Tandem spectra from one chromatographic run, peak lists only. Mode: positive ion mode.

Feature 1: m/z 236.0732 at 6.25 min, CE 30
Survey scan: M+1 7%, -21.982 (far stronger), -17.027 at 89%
77.9040 [4]
91.9296 [4]
95.0493 [4]
104.0712 [39]
141.0008 [22]
200.8904 [9]
219.0485 [100]
236.0731 [9]

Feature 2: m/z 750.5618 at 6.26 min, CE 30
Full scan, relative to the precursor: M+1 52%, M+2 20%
88.1124 [100]

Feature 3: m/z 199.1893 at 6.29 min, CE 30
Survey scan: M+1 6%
74.0967 [1]
83.0857 [1]
100.0760 [1]
199.1894 [100]

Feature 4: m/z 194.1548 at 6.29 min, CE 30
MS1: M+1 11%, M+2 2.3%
98.0604 [1]
135.0445 [4]
194.1546 [100]

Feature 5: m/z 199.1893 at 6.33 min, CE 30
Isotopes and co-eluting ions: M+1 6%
74.0970 [1]
83.0856 [1]
100.0761 [1]
199.1894 [100]

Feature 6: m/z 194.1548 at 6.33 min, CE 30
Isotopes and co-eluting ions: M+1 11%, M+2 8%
98.0602 [1]
135.0444 [4]
194.1547 [100]

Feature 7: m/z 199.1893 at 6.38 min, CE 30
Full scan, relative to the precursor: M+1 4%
74.0965 [1]
83.0854 [1]
199.1894 [100]

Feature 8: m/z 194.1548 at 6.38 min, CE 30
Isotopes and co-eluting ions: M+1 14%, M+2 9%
98.0603 [1]
135.0445 [3]
194.1546 [100]

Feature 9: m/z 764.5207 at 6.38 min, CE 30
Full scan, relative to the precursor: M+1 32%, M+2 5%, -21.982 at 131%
84.9430 [4]
84.9493 [1]
102.1281 [29]
124.9381 [7]
130.8229 [1]
167.9804 [16]
176.9937 [1]
185.9910 [8]
226.0227 [1]
315.2283 [7]
429.2394 [15]
451.2206 [9]
494.2629 [12]
662.1612 [1]
721.4763 [3]
764.5204 [100]

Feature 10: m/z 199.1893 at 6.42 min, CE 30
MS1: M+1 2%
74.0967 [1]
199.1894 [100]

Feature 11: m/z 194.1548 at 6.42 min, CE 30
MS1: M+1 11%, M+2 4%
135.0444 [4]
194.1546 [100]

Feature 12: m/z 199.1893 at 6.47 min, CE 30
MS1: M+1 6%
74.0967 [1]
84.0894 [1]
100.0763 [1]
199.1895 [100]

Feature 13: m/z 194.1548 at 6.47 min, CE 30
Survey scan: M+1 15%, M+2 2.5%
98.0604 [1]
135.0446 [4]
194.1547 [100]

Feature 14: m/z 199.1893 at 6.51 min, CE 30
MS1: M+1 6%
74.0965 [1]
199.1894 [100]

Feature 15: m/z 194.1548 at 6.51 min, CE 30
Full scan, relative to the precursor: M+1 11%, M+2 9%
98.0603 [1]
135.0445 [4]
194.1546 [100]

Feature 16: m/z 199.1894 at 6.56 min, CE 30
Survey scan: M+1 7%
74.0968 [1]
100.0762 [1]
199.1894 [100]

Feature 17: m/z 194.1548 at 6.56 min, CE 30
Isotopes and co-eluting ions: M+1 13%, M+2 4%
98.0599 [1]
135.0447 [4]
194.1547 [100]

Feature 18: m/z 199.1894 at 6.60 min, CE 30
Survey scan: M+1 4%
74.0967 [1]
199.1895 [100]

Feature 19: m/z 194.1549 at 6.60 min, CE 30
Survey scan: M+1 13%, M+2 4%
98.0603 [1]
135.0446 [4]
194.1547 [100]

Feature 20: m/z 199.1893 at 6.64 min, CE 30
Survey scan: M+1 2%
74.0966 [1]
83.0857 [1]
196.9025 [1]
199.1894 [100]

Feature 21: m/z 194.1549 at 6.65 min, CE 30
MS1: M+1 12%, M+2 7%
98.0604 [1]
135.0445 [3]
194.1547 [100]

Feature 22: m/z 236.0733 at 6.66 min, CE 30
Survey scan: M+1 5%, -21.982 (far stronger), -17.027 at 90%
104.0708 [44]
133.1052 [6]
141.0006 [26]
219.0484 [100]
236.0721 [28]

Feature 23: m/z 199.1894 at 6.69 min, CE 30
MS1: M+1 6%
74.0967 [1]
196.9213 [1]
199.1894 [100]

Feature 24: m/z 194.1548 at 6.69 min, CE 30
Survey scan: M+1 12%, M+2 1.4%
98.0601 [1]
135.0445 [3]
194.1547 [100]

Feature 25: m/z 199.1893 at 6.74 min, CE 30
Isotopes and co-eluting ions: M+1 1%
74.0966 [1]
83.0856 [1]
199.1894 [100]

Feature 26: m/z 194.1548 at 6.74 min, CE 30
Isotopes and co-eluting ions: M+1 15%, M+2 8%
98.0602 [1]
135.0446 [3]
194.1547 [100]

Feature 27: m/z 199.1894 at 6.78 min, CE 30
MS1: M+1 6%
74.0965 [1]
83.0859 [1]
100.0763 [1]
196.9071 [1]
199.1894 [100]

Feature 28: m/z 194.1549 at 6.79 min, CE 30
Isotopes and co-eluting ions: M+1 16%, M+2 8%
98.0602 [1]
135.0446 [3]
194.1547 [100]

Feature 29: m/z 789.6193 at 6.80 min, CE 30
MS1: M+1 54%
200.8994 [1]
214.8032 [1]
250.2829 [1]
789.6182 [100]

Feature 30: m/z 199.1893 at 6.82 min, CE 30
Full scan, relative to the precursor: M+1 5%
74.0966 [1]
100.0762 [1]
199.1895 [100]

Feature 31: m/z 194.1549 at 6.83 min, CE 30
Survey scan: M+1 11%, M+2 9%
98.0603 [1]
135.0444 [3]
194.1547 [100]

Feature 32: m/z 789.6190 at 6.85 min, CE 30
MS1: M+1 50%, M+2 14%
184.0739 [1]
216.9919 [1]
282.1928 [1]
304.1719 [1]
639.5461 [1]
771.6335 [1]
789.6186 [100]

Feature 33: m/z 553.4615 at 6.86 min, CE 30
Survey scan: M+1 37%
553.2574 [1]
553.4612 [100]

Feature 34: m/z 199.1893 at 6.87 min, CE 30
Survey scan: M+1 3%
74.0967 [1]
100.0761 [1]
199.1895 [100]

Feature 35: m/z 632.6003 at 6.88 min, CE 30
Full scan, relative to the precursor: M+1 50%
85.1015 [16]
102.1281 [100]

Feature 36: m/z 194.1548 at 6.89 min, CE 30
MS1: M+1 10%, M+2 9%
98.0603 [1]
135.0448 [3]
194.1547 [100]

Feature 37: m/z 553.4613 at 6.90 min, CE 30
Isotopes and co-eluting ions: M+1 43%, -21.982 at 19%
197.3447 [1]
553.4612 [100]

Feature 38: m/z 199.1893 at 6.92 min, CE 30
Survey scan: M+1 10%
74.0965 [1]
83.0856 [1]
100.0760 [1]
199.1894 [100]

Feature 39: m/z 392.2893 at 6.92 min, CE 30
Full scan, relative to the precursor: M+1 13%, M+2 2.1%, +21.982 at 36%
71.0858 [14]
72.0890 [4]
149.0239 [100]
150.0272 [50]
167.0345 [13]
168.0379 [7]

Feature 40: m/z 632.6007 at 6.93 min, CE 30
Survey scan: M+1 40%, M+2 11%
85.1015 [14]
102.1281 [100]

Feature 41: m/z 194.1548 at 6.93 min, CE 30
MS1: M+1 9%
98.0602 [1]
135.0446 [4]
194.1547 [100]

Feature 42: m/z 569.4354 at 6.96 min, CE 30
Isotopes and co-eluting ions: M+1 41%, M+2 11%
120.0272 [26]
304.3712 [24]
354.2625 [25]
382.7104 [28]
569.4391 [100]

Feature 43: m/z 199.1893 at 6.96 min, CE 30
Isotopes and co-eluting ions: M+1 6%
74.0968 [1]
100.0759 [1]
199.1894 [100]

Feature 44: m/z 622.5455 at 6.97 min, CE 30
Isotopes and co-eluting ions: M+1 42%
82.0887 [1]
99.0576 [1]
330.3068 [2]
332.3208 [1]
520.9682 [1]
568.0192 [1]
589.0801 [1]
622.5453 [100]

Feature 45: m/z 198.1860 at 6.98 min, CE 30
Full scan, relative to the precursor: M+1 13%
83.0859 [1]
97.1019 [1]
198.1860 [100]

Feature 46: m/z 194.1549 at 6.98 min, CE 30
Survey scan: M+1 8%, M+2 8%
98.0605 [1]
135.0446 [3]
194.1546 [100]

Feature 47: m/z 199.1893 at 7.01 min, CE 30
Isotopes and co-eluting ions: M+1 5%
74.0967 [1]
111.1173 [1]
199.1894 [100]

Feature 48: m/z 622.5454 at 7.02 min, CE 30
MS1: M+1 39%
330.3075 [2]
332.3228 [1]
352.2882 [1]
622.5451 [100]

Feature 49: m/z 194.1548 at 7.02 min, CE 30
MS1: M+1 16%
98.0604 [1]
135.0444 [3]
194.1547 [100]

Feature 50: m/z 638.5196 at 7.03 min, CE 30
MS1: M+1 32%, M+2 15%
79.2576 [94]
152.6913 [100]
163.4695 [97]

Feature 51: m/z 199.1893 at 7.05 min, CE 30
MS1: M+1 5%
74.0967 [1]
100.0757 [1]
199.1895 [100]

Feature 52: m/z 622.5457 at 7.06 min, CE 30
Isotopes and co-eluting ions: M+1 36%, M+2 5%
90.9780 [1]
120.1232 [1]
330.3059 [1]
332.3222 [1]
622.5453 [100]

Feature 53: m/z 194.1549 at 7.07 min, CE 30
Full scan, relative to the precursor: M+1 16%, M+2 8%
98.0602 [1]
135.0444 [3]
194.1547 [100]

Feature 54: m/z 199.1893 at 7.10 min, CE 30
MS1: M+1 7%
74.0967 [1]
199.1895 [100]

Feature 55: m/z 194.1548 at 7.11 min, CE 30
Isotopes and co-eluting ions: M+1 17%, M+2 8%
98.0604 [1]
135.0445 [3]
194.1547 [100]

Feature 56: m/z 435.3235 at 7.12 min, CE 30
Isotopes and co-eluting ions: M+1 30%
107.0174 [87]
158.1665 [100]
175.7246 [86]
245.1592 [87]

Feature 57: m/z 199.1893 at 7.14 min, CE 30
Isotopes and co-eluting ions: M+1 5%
74.0966 [1]
199.1894 [100]

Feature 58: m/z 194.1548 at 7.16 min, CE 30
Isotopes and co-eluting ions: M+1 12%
98.0604 [1]
135.0445 [4]
194.1547 [100]

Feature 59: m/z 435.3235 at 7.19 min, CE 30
111.2678 [82]
235.4267 [85]
244.6627 [100]
249.8674 [85]

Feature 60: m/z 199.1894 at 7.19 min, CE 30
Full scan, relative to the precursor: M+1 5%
74.0965 [1]
83.0856 [1]
199.1894 [100]

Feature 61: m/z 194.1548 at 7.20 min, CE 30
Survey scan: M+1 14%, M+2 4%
98.0603 [1]
135.0444 [4]
194.1547 [100]

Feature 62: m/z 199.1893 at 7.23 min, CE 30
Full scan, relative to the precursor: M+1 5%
74.0966 [1]
199.1894 [100]

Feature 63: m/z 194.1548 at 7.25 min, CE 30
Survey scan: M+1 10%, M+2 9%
98.0602 [1]
135.0446 [3]
194.1547 [100]

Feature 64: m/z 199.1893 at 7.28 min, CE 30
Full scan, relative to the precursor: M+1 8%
74.0968 [1]
199.1895 [100]

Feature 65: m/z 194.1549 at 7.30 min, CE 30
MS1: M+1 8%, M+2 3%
98.0602 [1]
135.0444 [4]
194.1547 [100]

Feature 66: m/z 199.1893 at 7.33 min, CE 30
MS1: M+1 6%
74.0968 [1]
83.0857 [1]
199.1894 [100]

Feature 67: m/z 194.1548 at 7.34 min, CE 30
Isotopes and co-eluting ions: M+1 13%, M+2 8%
98.0604 [1]
135.0447 [4]
194.1547 [100]

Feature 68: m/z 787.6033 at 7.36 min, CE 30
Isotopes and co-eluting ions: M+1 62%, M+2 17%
196.8917 [1]
200.9608 [1]
429.5259 [1]
499.0676 [1]
787.6029 [100]

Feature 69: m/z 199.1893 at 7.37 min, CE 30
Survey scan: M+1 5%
74.0965 [1]
83.0855 [1]
199.1894 [100]

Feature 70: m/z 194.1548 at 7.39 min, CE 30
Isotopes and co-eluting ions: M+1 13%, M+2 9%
84.0446 [1]
98.0604 [1]
135.0446 [3]
194.1547 [100]

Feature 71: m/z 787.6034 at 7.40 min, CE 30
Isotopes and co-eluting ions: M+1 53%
196.8907 [1]
196.9114 [1]
200.9565 [1]
787.6028 [100]

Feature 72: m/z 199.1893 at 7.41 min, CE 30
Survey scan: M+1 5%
74.0969 [1]
83.0858 [1]
199.1894 [100]

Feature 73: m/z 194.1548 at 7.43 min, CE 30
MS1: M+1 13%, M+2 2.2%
98.0604 [1]
135.0444 [4]
194.1546 [100]

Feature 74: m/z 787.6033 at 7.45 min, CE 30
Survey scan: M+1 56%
79.0414 [1]
79.8811 [1]
110.8499 [1]
174.9551 [1]
196.8931 [1]
196.9098 [1]
200.9536 [2]
553.9141 [1]
787.6028 [100]

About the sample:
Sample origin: Homo sapiens
Mass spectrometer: Thermo Q Exactive Plus Orbitrap
Sample: time: time point 11; material: jejunum lumen supernatant; method: CSH, positive mode; factor: Time point 11
Data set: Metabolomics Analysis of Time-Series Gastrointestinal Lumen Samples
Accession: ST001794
